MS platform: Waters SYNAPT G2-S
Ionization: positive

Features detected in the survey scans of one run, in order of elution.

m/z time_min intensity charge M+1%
466.381 10.09 3.8e2 - -
581.343 10.11 6.5e2 - -
453.277 10.11 6.4e2 - -
565.369 10.11 6.3e2 - -
217.195 10.11 5.7e2 - -
625.368 10.11 4.6e2 - -
702.426 10.11 4.1e2 - -
228.231 10.12 1.7e3 - -
477.318 10.12 1.3e3 1 34
521.344 10.12 1.1e3 - -
537.318 10.12 8.1e2 - -
493.291 10.12 6.8e2 - -
516.389 10.12 5.8e2 - -
385.273 10.12 4.9e2 - -
455.337 10.12 4.5e2 - -
499.361 10.12 4.2e2 - -
606.390 10.12 4.2e2 - -
659.982 10.12 3.9e2 - -
241.236 10.12 3.2e2 - -
263.237 10.14 2.5e3 - -
600.467 10.14 2.1e3 - -
621.397 10.14 2.0e3 - -
577.270 10.14 1.2e3 - -
245.226 10.14 1.0e3 - -
693.455 10.14 9.6e2 1 51
312.259 10.14 7.3e2 - -
433.292 10.14 5.8e2 - -
601.370 10.14 4.0e2 - -
533.244 10.17 2.1e3 - -
633.453 10.17 1.6e3 - -
539.413 10.17 1.2e3 - -
307.224 10.17 6.0e2 - -
149.132 10.17 5.1e2 - -
684.470 10.17 3.9e2 - -
495.388 10.18 2.7e3 - -
489.219 10.18 2.5e3 - -
628.498 10.18 1.4e3 1 53
677.479 10.18 1.4e3 - -
649.429 10.18 1.2e3 - -
669.944 10.18 6.7e2 - -
